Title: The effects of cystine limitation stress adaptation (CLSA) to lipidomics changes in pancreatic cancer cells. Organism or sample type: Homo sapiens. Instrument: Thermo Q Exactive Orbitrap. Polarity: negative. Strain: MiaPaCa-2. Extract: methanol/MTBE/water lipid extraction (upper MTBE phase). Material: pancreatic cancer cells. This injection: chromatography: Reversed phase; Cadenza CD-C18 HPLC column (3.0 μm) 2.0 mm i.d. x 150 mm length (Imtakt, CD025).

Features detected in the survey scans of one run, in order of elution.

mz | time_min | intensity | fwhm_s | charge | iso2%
463.1829 | 3.56 | 7.5e4 | 28 | - | -
603.2665 | 3.56 | 5.1e4 | 23 | - | -
476.2787 | 3.60 | 3.1e5 | 27 | 1 | -
289.2022 | 3.60 | 2.5e5 | 14 | - | -
594.2818 | 3.60 | 1.6e5 | 18 | - | -
443.1547 | 3.60 | 1.1e5 | 14 | - | -
144.0675 | 3.60 | 1.0e5 | 33 | - | -
357.1906 | 3.60 | 1.0e5 | 14 | - | -
445.2081 | 3.60 | 9.9e4 | 11 | - | -
407.3285 | 3.64 | 4.7e5 | 14 | 1 | -
285.2073 | 3.64 | 1.8e5 | 19 | - | -
408.1515 | 3.64 | 1.7e5 | 51 | - | -
653.3037 | 3.64 | 9.8e4 | 14 | - | -
257.2125 | 3.68 | 1.5e5 | 15 | - | -
528.2734 | 3.68 | 1.3e5 | 9 | - | -
341.2126 | 3.68 | 9.3e4 | 9 | - | -
271.0823 | 3.71 | 1.2e5 | 25 | - | -
231.0514 | 3.71 | 9.5e4 | 20 | - | -
298.2471 | 3.71 | 9.4e4 | 18 | - | -
311.2594 | 3.71 | 9.0e4 | 29 | - | -
405.2134 | 3.71 | 7.8e4 | 15 | - | -
333.2205 | 3.76 | 5.3e5 | 18 | 1 | 28
299.2594 | 3.76 | 4.0e5 | 20 | 1 | -
189.0412 | 3.76 | 8.3e4 | 60 | - | -
580.2687 | 3.76 | 8.0e4 | 17 | - | -
416.3755 | 3.76 | 6.5e4 | 12 | - | -
367.1620 | 3.76 | 5.6e4 | 22 | - | -
192.9294 | 3.79 | 1.9e5 | 16 | - | -
146.9396 | 3.79 | 1.6e5 | 11 | - | -
249.9782 | 3.79 | 1.6e5 | 14 | - | -
526.3143 | 3.79 | 8.6e4 | 29 | - | -
194.9248 | 3.79 | 7.8e4 | 14 | - | -
408.2526 | 3.79 | 7.6e4 | 13 | - | -
297.9592 | 3.79 | 6.5e4 | 32 | - | -
289.0115 | 3.79 | 6.2e4 | 25 | - | -
378.1532 | 3.85 | 1.3e5 | 25 | - | -
255.1968 | 3.85 | 1.2e5 | 20 | - | -
590.3475 | 3.85 | 1.1e5 | 28 | - | -
464.1777 | 3.85 | 9.4e4 | 22 | - | -
327.1563 | 3.85 | 8.2e4 | 23 | - | -
297.2437 | 3.90 | 3.9e5 | 41 | - | -
495.2731 | 3.90 | 3.0e5 | 20 | 1 | -
492.2734 | 3.90 | 2.5e5 | 16 | - | -
245.1396 | 3.90 | 8.4e4 | 36 | - | -
487.1809 | 3.90 | 7.1e4 | 34 | - | -
213.0161 | 3.90 | 6.9e4 | 55 | - | -
363.1301 | 3.90 | 5.5e4 | 23 | - | -
421.2601 | 3.90 | 5.5e4 | 13 | - | -
246.1067 | 3.90 | 5.4e4 | 18 | - | -
178.8440 | 3.90 | 4.9e4 | 23 | - | -
595.2980 | 3.94 | 7.4e4 | 23 | - | -
611.2948 | 3.94 | 6.8e4 | 42 | - | -
461.1662 | 3.94 | 6.7e4 | 30 | - | -
415.1611 | 3.94 | 6.4e4 | 32 | - | -
257.0057 | 3.94 | 5.6e4 | 43 | - | -
510.3204 | 3.98 | 3.7e5 | 20 | 1 | -
339.2004 | 3.98 | 3.1e5 | 31 | 1 | -
159.9764 | 3.98 | 2.4e5 | 56 | - | -
339.0087 | 3.98 | 5.6e4 | 10 | - | -
259.1550 | 3.98 | 5.5e4 | 43 | - | -
511.2396 | 3.98 | 4.9e4 | 12 | - | -
577.2881 | 3.98 | 4.8e4 | 36 | - | -
502.2942 | 4.01 | 3.2e5 | 31 | 1 | -
438.2632 | 4.01 | 1.2e5 | 12 | - | -
223.0204 | 4.01 | 8.4e4 | 32 | - | -
552.3094 | 4.01 | 8.3e4 | 23 | - | -
311.9749 | 4.01 | 8.0e4 | 49 | - | -
552.3301 | 4.01 | 7.0e4 | 17 | - | -
482.1889 | 4.01 | 6.8e4 | 54 | - | -
316.2496 | 4.01 | 6.4e4 | 12 | - | -
470.1886 | 4.01 | 6.1e4 | 34 | - | -
507.2083 | 4.01 | 5.0e4 | 20 | - | -
232.9318 | 4.05 | 1.9e5 | 20 | - | -
465.2632 | 4.05 | 1.2e5 | 14 | - | -
396.1515 | 4.05 | 9.0e4 | 20 | - | -
420.1513 | 4.05 | 8.3e4 | 25 | - | -
395.3285 | 4.05 | 7.8e4 | 12 | - | -
260.9162 | 4.05 | 7.0e4 | 34 | - | -
509.3363 | 4.05 | 6.9e4 | 9 | - | -
469.0296 | 4.05 | 5.4e4 | 28 | - | -
242.1765 | 4.05 | 5.3e4 | 77 | - | -
322.1146 | 4.05 | 5.2e4 | 51 | - | -
561.2189 | 4.05 | 5.0e4 | 36 | - | -
190.9292 | 4.09 | 4.4e5 | 12 | - | -
271.1915 | 4.09 | 1.5e5 | 17 | - | -
337.2061 | 4.09 | 1.5e5 | 16 | - | -
146.9395 | 4.09 | 1.1e5 | 10 | - | -
553.2497 | 4.09 | 9.1e4 | 43 | - | -
258.9161 | 4.09 | 9.0e4 | 43 | - | -
380.1565 | 4.09 | 8.6e4 | 17 | - | -
422.1670 | 4.09 | 7.8e4 | 15 | - | -
331.1764 | 4.09 | 7.2e4 | 26 | - | -
167.0721 | 4.09 | 7.1e4 | 26 | - | -
498.2201 | 4.09 | 6.6e4 | 22 | - | -
155.0359 | 4.09 | 6.1e4 | 53 | - | -
361.1872 | 4.09 | 6.1e4 | 25 | - | -
390.1405 | 4.09 | 6.0e4 | 14 | - | -
249.9782 | 4.14 | 2.9e5 | 13 | - | -
207.9317 | 4.14 | 1.8e5 | 16 | - | -
357.1173 | 4.14 | 1.5e5 | 34 | - | -
436.1822 | 4.14 | 1.5e5 | 28 | - | -
431.1928 | 4.14 | 1.4e5 | 39 | - | -
350.1096 | 4.14 | 1.3e5 | 46 | - | -
285.1345 | 4.14 | 1.2e5 | 21 | - | -
359.1134 | 4.14 | 1.1e5 | 25 | - | -
349.2058 | 4.14 | 1.1e5 | 13 | - | -
429.1773 | 4.14 | 1.0e5 | 14 | - | -
307.1401 | 4.14 | 9.8e4 | 49 | - | -
343.2494 | 4.14 | 9.4e4 | 22 | - | -
394.1360 | 4.14 | 9.1e4 | 23 | - | -
519.2078 | 4.14 | 8.9e4 | 16 | - | -
465.2348 | 4.14 | 8.8e4 | 31 | - | -
438.1622 | 4.14 | 8.6e4 | 13 | - | -
233.9308 | 4.14 | 8.4e4 | 12 | - | -
450.1986 | 4.14 | 8.1e4 | 23 | - | -
352.1254 | 4.14 | 8.0e4 | 18 | - | -
496.2039 | 4.14 | 7.8e4 | 28 | - | -
326.9043 | 4.14 | 7.4e4 | 19 | - | -
405.0172 | 4.14 | 7.3e4 | 16 | - | -
415.1980 | 4.14 | 7.1e4 | 32 | - | -
216.0135 | 4.14 | 6.7e4 | 31 | - | -
275.0772 | 4.14 | 6.6e4 | 78 | - | -
561.2571 | 4.14 | 5.9e4 | 42 | - | -
283.1550 | 4.14 | 5.7e4 | 13 | - | -
299.0959 | 4.18 | 5.5e5 | 14 | - | -
199.1710 | 4.18 | 3.2e5 | 14 | - | -
535.3516 | 4.18 | 2.6e5 | 14 | - | -
307.1950 | 4.18 | 2.0e5 | 16 | - | -
473.2829 | 4.18 | 1.9e5 | 16 | - | -
475.2186 | 4.18 | 1.6e5 | 25 | - | -
479.2138 | 4.18 | 1.6e5 | 43 | - | -
373.1872 | 4.18 | 1.3e5 | 32 | - | -
423.1878 | 4.18 | 1.2e5 | 43 | - | -
315.2180 | 4.18 | 1.1e5 | 14 | - | -
377.2102 | 4.18 | 1.1e5 | 21 | - | -
505.2292 | 4.18 | 1.0e5 | 19 | - | -
285.0981 | 4.18 | 1.0e5 | 23 | - | -
355.0203 | 4.18 | 1.0e5 | 26 | - | -
505.2656 | 4.18 | 8.7e4 | 19 | - | -
466.1933 | 4.18 | 8.7e4 | 26 | - | -
533.2598 | 4.18 | 8.7e4 | 16 | - | -
255.1241 | 4.18 | 8.4e4 | 26 | - | -
323.1352 | 4.18 | 8.1e4 | 19 | - | -
365.1823 | 4.18 | 7.8e4 | 21 | - | -
521.2241 | 4.18 | 7.6e4 | 46 | - | -
503.2499 | 4.18 | 7.5e4 | 18 | - | -
245.1760 | 4.18 | 7.1e4 | 14 | - | -
255.0264 | 4.18 | 7.0e4 | 17 | - | -
419.0329 | 4.18 | 6.9e4 | 23 | - | -
435.2240 | 4.18 | 6.9e4 | 14 | - | -
269.1394 | 4.18 | 6.6e4 | 116 | - | -
327.1454 | 4.18 | 6.2e4 | 104 | - | -
472.8826 | 4.18 | 6.1e4 | 26 | - | -
351.0087 | 4.18 | 5.5e4 | 20 | - | -
460.2474 | 4.23 | 4.8e5 | 22 | 1 | -
388.2532 | 4.23 | 2.6e5 | 19 | - | -
473.2030 | 4.23 | 9.0e4 | 14 | - | -
385.1507 | 4.23 | 8.3e4 | 19 | - | -
450.1622 | 4.23 | 7.7e4 | 16 | - | -
320.0990 | 4.23 | 7.2e4 | 31 | - | -
239.0601 | 4.23 | 6.8e4 | 11 | - | -
597.3063 | 4.23 | 6.3e4 | 25 | - | -
378.9187 | 4.23 | 6.2e4 | 42 | - | -
395.1930 | 4.23 | 5.9e4 | 17 | - | -
191.9469 | 4.23 | 5.7e4 | 68 | - | -
399.1662 | 4.23 | 5.7e4 | 37 | - | -
549.2178 | 4.23 | 5.5e4 | 36 | - | -
424.1466 | 4.23 | 5.4e4 | 39 | - | -
346.1594 | 4.23 | 5.1e4 | 84 | - | -
378.1409 | 4.28 | 1.3e5 | 63 | - | -
281.2123 | 4.28 | 1.0e5 | 19 | - | -
197.9639 | 4.28 | 5.3e4 | 49 | - | -
551.2707 | 4.28 | 5.3e4 | 28 | - | -
175.9602 | 4.28 | 4.8e4 | 42 | - | -
567.2672 | 4.28 | 4.7e4 | 59 | - | -
145.9245 | 4.32 | 8.2e4 | 53 | - | -
417.1394 | 4.32 | 5.6e4 | 35 | - | -
162.0205 | 4.32 | 5.2e4 | 18 | - | -
257.2125 | 4.37 | 1.1e5 | 13 | - | -
342.2654 | 4.37 | 9.8e4 | 16 | - | -
339.2907 | 4.37 | 7.6e4 | 19 | - | -
483.2732 | 4.41 | 4.3e5 | 18 | 1 | -
532.2657 | 4.41 | 2.1e5 | 17 | - | -
403.2259 | 4.41 | 1.3e5 | 13 | - | -
255.2330 | 4.41 | 9.9e4 | 13 | - | -
444.3337 | 4.45 | 4.5e5 | 18 | 1 | -
795.2779 | 4.45 | 2.3e5 | 10 | 1 | -
480.2736 | 4.45 | 2.1e5 | 18 | - | -
185.0462 | 4.45 | 1.6e5 | 44 | - | -
156.9818 | 4.45 | 1.5e5 | 15 | - | -
549.2553 | 4.45 | 1.3e5 | 13 | - | -
443.3494 | 4.45 | 1.0e5 | 13 | - | -
202.0809 | 4.45 | 8.8e4 | 24 | - | -
150.0569 | 4.45 | 5.0e4 | 45 | - | -
186.0860 | 4.45 | 4.8e4 | 30 | - | -
683.3068 | 4.50 | 6.0e5 | 20 | 1 | -
164.9578 | 4.50 | 1.3e5 | 65 | - | -
489.1978 | 4.50 | 1.2e5 | 13 | - | -
600.2545 | 4.50 | 1.1e5 | 13 | - | -
405.0171 | 4.50 | 1.0e5 | 27 | - | -
145.0545 | 4.53 | 4.9e4 | 63 | - | -
278.1762 | 4.58 | 2.2e5 | 33 | - | -
204.9572 | 4.58 | 1.8e5 | 487 | - | -
344.9794 | 4.58 | 1.6e5 | 21 | - | -
509.2887 | 4.58 | 1.3e5 | 19 | - | -
596.2972 | 4.58 | 9.6e4 | 14 | - | -
257.0058 | 4.58 | 9.0e4 | 11 | - | -
517.2288 | 4.58 | 8.0e4 | 12 | - | -
698.2906 | 4.60 | 5.3e5 | 22 | 1 | -
470.3491 | 4.60 | 4.0e5 | 16 | 1 | -
271.2279 | 4.60 | 3.7e5 | 20 | - | -
452.3150 | 4.60 | 3.6e5 | 14 | 1 | -
207.9316 | 4.60 | 3.4e5 | 16 | - | -
727.3057 | 4.60 | 2.8e5 | 20 | 1 | -
347.2442 | 4.60 | 2.5e5 | 13 | - | -
381.2319 | 4.60 | 2.3e5 | 10 | - | -
383.3285 | 4.60 | 2.1e5 | 17 | - | -
230.9562 | 4.60 | 2.0e5 | 24 | - | -
241.0108 | 4.60 | 2.0e5 | 110 | - | -
453.2630 | 4.60 | 1.9e5 | 13 | - | -
230.9866 | 4.60 | 1.7e5 | 17 | - | -
343.1402 | 4.60 | 1.7e5 | 10 | - | -
444.9734 | 4.60 | 1.6e5 | 13 | - | -
220.9685 | 4.60 | 1.5e5 | 12 | - | -
180.9901 | 4.60 | 1.3e5 | 29 | - | -
459.2240 | 4.60 | 1.3e5 | 14 | - | -
308.9983 | 4.60 | 1.3e5 | 20 | - | -
429.1388 | 4.60 | 1.3e5 | 10 | - | -
357.1558 | 4.60 | 1.3e5 | 49 | - | -
394.9763 | 4.60 | 1.2e5 | 10 | - | -
283.1915 | 4.60 | 1.2e5 | 17 | - | -
387.0265 | 4.60 | 1.2e5 | 21 | - | -
313.2389 | 4.60 | 1.2e5 | 10 | - | -
671.2699 | 4.60 | 1.1e5 | 12 | - | -
375.1299 | 4.60 | 1.1e5 | 19 | - | -
231.1241 | 4.60 | 1.1e5 | 10 | - | -
253.1447 | 4.60 | 1.0e5 | 17 | - | -
459.1492 | 4.60 | 1.0e5 | 31 | - | -
241.9966 | 4.60 | 9.8e4 | 53 | - | -
387.2030 | 4.60 | 9.8e4 | 14 | - | -
337.0298 | 4.60 | 9.7e4 | 17 | - | -
547.2393 | 4.60 | 9.3e4 | 16 | - | -
503.2135 | 4.60 | 8.9e4 | 17 | - | -
454.1935 | 4.60 | 8.7e4 | 50 | - | -
455.0141 | 4.60 | 8.6e4 | 25 | - | -
494.2245 | 4.60 | 7.4e4 | 13 | - | -
357.1923 | 4.60 | 4.9e4 | 54 | - | -
303.0077 | 4.60 | 4.8e4 | 11 | - | -
190.9292 | 4.64 | 2.7e5 | 16 | - | -
323.0139 | 4.64 | 1.4e5 | 12 | - | -
345.1193 | 4.64 | 1.4e5 | 21 | - | -
364.1257 | 4.64 | 1.0e5 | 13 | - | -
489.2343 | 4.64 | 9.6e4 | 30 | - | -
503.2500 | 4.64 | 9.1e4 | 44 | - | -
469.0297 | 4.64 | 8.5e4 | 14 | - | -
174.0860 | 4.64 | 8.3e4 | 21 | - | -
605.2817 | 4.64 | 8.1e4 | 14 | - | -
505.1918 | 4.64 | 6.5e4 | 39 | - | -
323.1554 | 4.69 | 2.4e5 | 35 | - | -
225.0773 | 4.69 | 9.8e4 | 38 | - | -
159.0307 | 4.69 | 8.1e4 | 22 | - | -
249.0980 | 4.69 | 7.3e4 | 76 | - | -
216.0135 | 4.69 | 6.5e4 | 13 | - | -
368.2811 | 4.72 | 1.3e5 | 13 | - | -
392.1564 | 4.72 | 8.8e4 | 21 | - | -
507.2081 | 4.72 | 8.7e4 | 32 | - | -
461.1661 | 4.72 | 7.1e4 | 14 | - | -
343.1766 | 4.72 | 6.9e4 | 89 | - | -
608.3191 | 4.77 | 2.1e5 | 15 | 1 | -
325.1523 | 4.77 | 1.8e5 | 34 | - | -
316.2132 | 4.77 | 1.7e5 | 18 | - | -
341.0044 | 4.77 | 1.1e5 | 18 | - | -
409.2366 | 4.77 | 1.1e5 | 25 | - | -
276.9920 | 4.77 | 8.4e4 | 20 | - | -
423.0077 | 4.77 | 7.5e4 | 27 | - | -
201.0412 | 4.77 | 6.3e4 | 62 | - | -
495.2448 | 4.77 | 5.7e4 | 27 | - | -
594.2848 | 4.81 | 3.0e5 | 22 | 1 | -
393.2321 | 4.81 | 2.2e5 | 18 | - | -
247.1189 | 4.81 | 1.1e5 | 12 | - | -
174.0496 | 4.81 | 8.6e4 | 55 | - | -
441.2476 | 4.81 | 8.2e4 | 16 | - | -
401.2528 | 4.81 | 7.8e4 | 13 | - | -
533.0428 | 4.81 | 7.4e4 | 21 | - | -
387.1289 | 4.81 | 7.2e4 | 55 | - | -
257.0056 | 4.81 | 6.8e4 | 50 | - | -
183.1033 | 4.81 | 6.5e4 | 40 | - | -
478.3306 | 4.86 | 5.5e5 | 23 | 1 | -
363.2311 | 4.86 | 1.5e5 | 18 | - | -
390.2503 | 4.86 | 1.3e5 | 13 | - | -
194.9249 | 4.86 | 7.9e4 | 10 | - | -
447.1498 | 4.86 | 7.1e4 | 30 | - | -
159.9764 | 4.90 | 3.4e5 | 21 | - | -
449.2512 | 4.90 | 2.1e5 | 18 | - | -
391.2258 | 4.90 | 1.6e5 | 20 | - | -
156.9818 | 4.90 | 1.5e5 | 39 | - | -
145.9245 | 4.90 | 1.4e5 | 13 | - | -
634.3360 | 4.90 | 1.2e5 | 11 | - | -
283.2281 | 4.90 | 1.2e5 | 11 | - | -
257.2125 | 4.90 | 1.1e5 | 15 | - | -
554.3267 | 4.90 | 8.1e4 | 11 | - | -
519.2080 | 4.90 | 7.3e4 | 54 | - | -
440.2658 | 4.94 | 2.6e5 | 20 | 1 | -
305.0233 | 4.94 | 1.0e5 | 10 | - | -
491.2632 | 4.94 | 1.0e5 | 14 | - | -
533.2603 | 4.94 | 1.0e5 | 30 | - | -
289.1659 | 4.94 | 8.2e4 | 45 | - | -
450.3595 | 4.99 | 9.1e4 | 17 | - | -
361.1871 | 4.99 | 7.5e4 | 49 | - | -
563.2722 | 4.99 | 6.3e4 | 40 | - | -
520.2656 | 5.02 | 2.2e5 | 17 | - | -
285.2073 | 5.02 | 1.9e5 | 20 | - | -
413.2467 | 5.02 | 1.7e5 | 17 | - | -
219.0878 | 5.02 | 8.4e4 | 27 | - | -
349.1870 | 5.02 | 7.7e4 | 55 | - | -
550.2544 | 5.02 | 7.2e4 | 10 | - | -
466.2945 | 5.07 | 1.8e5 | 15 | - | -
611.2948 | 5.07 | 8.6e4 | 17 | - | -
225.1138 | 5.07 | 8.5e4 | 12 | - | -
371.1347 | 5.07 | 7.8e4 | 20 | - | -
567.2673 | 5.07 | 7.2e4 | 80 | - | -
172.0706 | 5.07 | 7.2e4 | 10 | - | -
194.0829 | 5.07 | 6.3e4 | 86 | - | -
429.2863 | 5.07 | 6.1e4 | 15 | - | -
537.2551 | 5.10 | 1.8e5 | 80 | 1 | -
436.1818 | 5.10 | 1.2e5 | 12 | - | -
477.1982 | 5.10 | 9.5e4 | 54 | - | -
347.1997 | 5.10 | 9.4e4 | 25 | - | -
526.2143 | 5.10 | 8.3e4 | 17 | - | -
554.2481 | 5.10 | 8.2e4 | 15 | - | -
415.1227 | 5.10 | 7.8e4 | 12 | - | -
351.2214 | 5.10 | 7.2e4 | 15 | - | -
279.1087 | 5.10 | 6.7e4 | 25 | - | -
621.2788 | 5.10 | 6.4e4 | 17 | - | -
561.2566 | 5.10 | 5.3e4 | 34 | - | -
546.2813 | 5.15 | 8.8e4 | 23 | - | -
453.1982 | 5.15 | 7.4e4 | 43 | - | -
255.0262 | 5.15 | 6.2e4 | 35 | - | -
159.0083 | 5.15 | 5.7e4 | 24 | - | -
255.1604 | 5.15 | 5.6e4 | 14 | - | -
466.2810 | 5.19 | 1.2e5 | 15 | - | -
595.2985 | 5.19 | 6.6e4 | 25 | - | -
444.9732 | 5.19 | 5.8e4 | 35 | - | -
431.1022 | 5.19 | 5.5e4 | 17 | - | -
487.0206 | 5.19 | 5.0e4 | 41 | - | -
439.2626 | 5.23 | 7.7e4 | 15 | - | -
326.9046 | 5.23 | 5.7e4 | 40 | - | -
349.0132 | 5.23 | 5.2e4 | 30 | - | -
577.2878 | 5.23 | 5.0e4 | 64 | - | -
248.0859 | 5.23 | 4.9e4 | 28 | - | -
281.0257 | 5.23 | 4.9e4 | 27 | - | -
351.0090 | 5.23 | 4.8e4 | 38 | - | -
368.9994 | 5.23 | 4.8e4 | 22 | - | -
321.2107 | 5.28 | 2.0e5 | 20 | - | -
401.1071 | 5.28 | 7.9e4 | 59 | - | -
375.2213 | 5.32 | 1.1e5 | 21 | - | -
199.1346 | 5.32 | 6.3e4 | 42 | - | -
191.0144 | 5.32 | 5.8e4 | 53 | - | -
501.2344 | 5.32 | 5.7e4 | 30 | - | -
257.0670 | 5.32 | 5.3e4 | 17 | - | -
416.2658 | 5.35 | 1.7e5 | 16 | - | -
582.2852 | 5.35 | 1.5e5 | 21 | - | -
389.2469 | 5.35 | 1.4e5 | 13 | - | -
553.3619 | 5.35 | 1.1e5 | 16 | - | -
185.1190 | 5.35 | 9.3e4 | 15 | - | -
471.2269 | 5.35 | 6.3e4 | 20 | - | -
445.1333 | 5.35 | 5.6e4 | 39 | - | -
417.1398 | 5.35 | 5.2e4 | 43 | - | -
150.0569 | 5.35 | 5.0e4 | 18 | - | -
189.9218 | 5.39 | 1.0e5 | 68 | - | -
505.1382 | 5.39 | 6.4e4 | 23 | - | -
467.2631 | 5.39 | 5.2e4 | 11 | - | -
264.9344 | 5.39 | 5.1e4 | 23 | - | -
533.1693 | 5.39 | 5.0e4 | 25 | - | -
339.0086 | 5.39 | 4.9e4 | 17 | - | -
471.1862 | 5.39 | 4.9e4 | 21 | - | -
283.2279 | 5.43 | 1.6e5 | 20 | - | -
186.1143 | 5.46 | 5.6e4 | 91 | - | -
457.1706 | 5.46 | 5.1e4 | 21 | - | -
327.1085 | 5.46 | 5.1e4 | 51 | - | -
241.1813 | 5.46 | 5.0e4 | 68 | - | -
406.1358 | 5.46 | 4.8e4 | 36 | - | -
501.1967 | 5.49 | 5.7e4 | 11 | - | -
551.2341 | 5.49 | 5.1e4 | 14 | - | -
608.2993 | 5.49 | 4.7e4 | 17 | - | -
311.2596 | 5.53 | 8.5e4 | 9 | - | -
496.2037 | 5.53 | 5.7e4 | 24 | - | -
561.2187 | 5.53 | 5.6e4 | 40 | - | -
434.1670 | 5.53 | 5.4e4 | 24 | - | -
605.2821 | 5.53 | 5.3e4 | 10 | - | -
153.0203 | 5.53 | 5.2e4 | 23 | - | -
508.2040 | 5.57 | 6.0e4 | 55 | - | -
320.0990 | 5.57 | 5.7e4 | 42 | - | -
211.1345 | 5.57 | 5.1e4 | 100 | - | -
277.1446 | 5.57 | 5.0e4 | 25 | - | -
485.0011 | 5.57 | 4.9e4 | 54 | - | -
355.2491 | 5.57 | 4.9e4 | 12 | - | -
550.3512 | 5.60 | 1.5e5 | 19 | - | -
239.2020 | 5.60 | 8.9e4 | 24 | - | -
311.2230 | 5.60 | 5.2e4 | 87 | - | -
